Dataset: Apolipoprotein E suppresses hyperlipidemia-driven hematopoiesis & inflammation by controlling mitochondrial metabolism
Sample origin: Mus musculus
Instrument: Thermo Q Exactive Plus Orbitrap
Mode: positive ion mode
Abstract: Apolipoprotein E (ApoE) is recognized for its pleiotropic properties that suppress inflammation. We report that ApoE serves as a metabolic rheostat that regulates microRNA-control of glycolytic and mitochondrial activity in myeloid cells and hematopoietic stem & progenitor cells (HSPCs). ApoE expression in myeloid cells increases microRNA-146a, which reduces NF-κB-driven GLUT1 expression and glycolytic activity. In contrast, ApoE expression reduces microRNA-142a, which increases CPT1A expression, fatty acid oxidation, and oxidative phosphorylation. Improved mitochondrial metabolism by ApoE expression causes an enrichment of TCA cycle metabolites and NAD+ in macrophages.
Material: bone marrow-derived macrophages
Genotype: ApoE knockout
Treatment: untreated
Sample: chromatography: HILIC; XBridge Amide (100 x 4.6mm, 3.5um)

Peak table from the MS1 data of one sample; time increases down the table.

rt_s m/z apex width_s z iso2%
770 284.9722 3.7e5 40 - -
770 589.0436 2.1e5 14 1 -
770 219.0504 1.8e5 15 - -
770 193.9979 1.4e5 19 - -
770 422.0356 9.4e4 12 - -
770 221.9878 8.7e4 16 - -
770 104.9960 6.8e4 15 - -
770 349.1828 6.6e4 173 - -
770 84.0571 5.2e4 14 - -
770 106.9965 3.7e4 52 - -
770 433.0042 3.3e4 21 - -
772 344.9842 1.6e5 36 - -
772 391.0655 1.4e5 10 - -
772 215.9798 1.1e5 17 - -
772 313.0638 8.6e4 9 - -
772 162.9509 6.8e4 26 - -
772 366.9750 6.7e4 26 - -
772 147.9980 5.4e4 49 - -
772 223.0083 5.3e4 130 - -
772 469.3283 3.9e4 64 - -
773 331.0446 3.2e5 10 1 -
773 324.0588 2.8e5 14 1 -
773 291.0820 1.6e5 9 - -
773 165.0134 1.4e5 28 - -
773 315.0671 1.4e5 10 - -
773 353.0264 1.1e5 10 - -
773 346.0406 7.4e4 16 - -
773 372.0708 5.8e4 9 - -
773 337.0490 3.7e4 7 - -
773 134.0188 3.6e4 22 - -
773 78.0315 3.5e4 115 - -
775 206.9875 4.0e4 12 - -
775 368.0228 3.3e4 9 - -
777 104.9961 5.9e4 49 - -
777 135.0029 4.9e4 48 - -
779 80.9479 3.7e5 31 - -
779 105.9956 1.8e5 54 - -
779 226.9876 1.1e5 26 - -
779 180.9784 1.1e5 135 - -
779 164.9300 9.5e4 29 - -
779 238.0379 8.3e4 10 - -
779 204.9674 8.3e4 55 - -
779 278.9555 7.5e4 127 - -
779 304.0078 6.5e4 64 - -
779 244.9539 5.3e4 22 - -
779 426.9872 5.0e4 19 - -
779 329.0066 4.6e4 24 - -
779 104.0084 4.3e4 23 - -
779 288.9919 3.3e4 38 - -
780 241.0311 8.6e5 17 1 11
780 222.0049 7.1e5 132 - -
780 128.9535 6.9e5 22 - -
780 262.9818 3.3e5 57 - -
780 96.9218 2.6e5 134 - -
780 144.9274 2.5e5 92 - -
780 142.9480 1.9e5 52 - -
780 247.0039 1.7e5 92 - -
780 229.1409 1.6e5 199 - -
780 218.9431 1.5e5 92 - -
780 62.9820 1.4e5 80 - -
780 121.9744 1.2e5 48 - -
780 82.9449 1.0e5 75 - -
780 106.9716 1.0e5 89 - -
780 263.0131 9.2e4 14 - -
780 219.1337 8.1e4 12 - -
780 98.9187 7.7e4 28 - -
780 183.9744 7.5e4 28 - -
780 251.0322 7.1e4 56 - -
780 158.9220 6.9e4 118 - -
780 242.9617 6.7e4 23 - -
780 104.9890 6.4e4 35 - -
780 284.9947 6.1e4 12 - -
780 180.9038 5.6e4 21 - -
780 292.9594 5.0e4 19 - -
780 300.9461 4.9e4 49 - -
780 203.9726 4.8e4 47 - -
780 123.9715 4.3e4 45 - -
780 360.9580 4.0e4 17 - -
782 438.2077 3.6e4 12 - -
784 173.0783 7.4e4 115 - -
784 439.1558 5.0e4 7 - -
784 498.2192 3.8e4 9 - -
786 631.1481 1.1e5 10 - -
786 297.0609 4.6e4 17 - -
786 203.9623 4.6e4 28 - -
786 289.9749 4.2e4 24 - -
786 265.9310 3.4e4 22 - -
786 245.1148 3.2e4 47 - -
786 273.1672 3.0e4 26 - -
787 283.9671 7.6e4 26 - -
787 364.0648 7.4e4 14 - -
787 267.9933 6.2e4 26 - -
787 353.0619 5.8e4 16 - -
787 261.9764 5.5e4 22 - -
787 247.1288 5.4e4 24 - -
787 305.9487 5.3e4 21 - -
787 164.0027 4.0e4 14 - -
787 375.0436 3.9e4 16 - -
787 319.0425 3.8e4 12 - -
787 142.0355 3.3e4 24 - -
787 138.0914 3.2e4 141 - -
789 201.9642 7.5e5 26 - -
789 161.9927 1.4e5 50 - -
789 590.0889 1.3e5 10 - -
789 142.0193 9.4e4 19 - -
789 166.0126 5.6e4 21 - -
789 283.9576 4.3e4 14 - -
789 444.0315 4.1e4 7 - -
789 287.0252 4.1e4 19 - -
789 437.2353 3.6e4 108 - -
789 343.9787 3.3e4 12 - -
789 239.9200 3.3e4 23 - -
791 305.0272 9.5e5 16 1 -
791 179.9822 7.7e5 21 1 9
791 428.0363 6.3e5 26 1 -
791 327.0090 3.7e5 17 - -
791 207.9721 3.7e5 24 - -
791 450.0183 1.6e5 26 - -
791 348.9907 1.6e5 17 - -
791 424.0642 1.5e5 10 - -
791 227.0167 1.4e5 19 - -
791 446.0463 1.4e5 10 - -
791 281.0208 1.2e5 19 - -
791 342.9829 1.1e5 17 - -
791 143.0236 1.1e5 17 - -
791 321.0010 8.9e4 14 - -
791 468.0284 8.7e4 12 - -
791 265.0435 7.6e4 24 - -
791 214.0474 6.5e4 14 - -
791 217.9381 6.5e4 29 - -
791 124.9375 5.3e4 24 - -
791 262.0264 4.9e4 17 - -
791 569.0548 4.8e4 14 - -
791 472.0004 4.4e4 33 - -
791 251.1754 3.8e4 17 - -
791 263.0316 3.7e4 130 - -
793 192.0502 2.6e5 10 - -
793 142.0218 2.0e5 19 - -
793 223.9460 1.8e5 26 - -
793 243.9489 8.8e4 30 - -
793 142.0339 8.1e4 19 - -
793 364.9648 7.3e4 17 - -
793 142.0180 5.0e4 21 - -
793 347.3168 3.5e4 111 - -
793 245.9987 3.4e4 17 - -
793 127.0727 3.2e4 73 - -
794 337.1714 6.5e5 31 1 -
794 303.0027 5.5e4 21 - -
794 393.2091 5.0e4 103 - -
794 490.0103 4.4e4 12 - -
794 184.1081 3.6e4 7 - -
794 211.2731 3.1e4 31 - -
794 465.9922 3.0e4 28 - -
796 398.1290 8.0e4 10 - -
796 259.9227 4.7e4 29 - -
796 273.0370 4.2e4 12 - -
796 313.0293 3.2e4 9 - -
796 245.9459 3.1e4 22 - -
798 277.1031 1.4e5 12 - -
798 83.0628 6.0e4 38 - -
798 84.0573 5.4e4 14 - -
798 278.0635 4.8e4 28 - -
798 434.1434 3.9e4 10 - -
798 484.1164 3.7e4 7 - -
798 359.1533 3.7e4 30 - -
798 162.1124 3.1e4 137 - -
799 261.0369 1.1e5 12 - -
805 198.0274 2.2e5 10 - -
805 164.0740 7.9e4 26 - -
805 223.0746 6.5e4 17 - -
805 220.0093 5.3e4 7 - -
806 133.1335 1.1e5 26 - -
806 340.0807 7.7e4 9 - -
806 198.1727 4.9e4 54 - -
806 241.1158 3.6e4 10 - -
806 320.1084 3.6e4 12 - -
806 433.1212 3.0e4 10 - -
806 303.0474 3.0e4 11 - -
808 263.0874 4.0e5 12 1 -
808 171.1855 2.1e5 56 - -
808 219.1339 2.0e5 12 - -
808 285.0691 8.7e4 12 - -
808 180.9039 3.1e4 77 - -
810 217.1046 2.3e5 263 - -
810 426.1538 8.0e4 14 - -
810 165.0137 8.0e4 68 - -
810 225.1318 6.0e4 23 - -
810 204.1474 5.2e4 19 - -
812 84.0572 5.4e4 12 - -
812 203.1601 3.0e4 11 - -
813 348.0428 7.5e4 18 - -
813 445.0979 4.4e4 14 - -
813 467.0798 3.1e4 9 - -
815 326.0608 3.5e5 16 1 -
815 342.0346 7.7e4 18 - -
815 286.0683 6.6e4 16 - -
815 331.0066 5.9e4 21 - -
815 258.9800 5.8e4 18 - -
815 364.0166 3.8e4 16 - -
817 249.0717 9.1e5 11 1 -
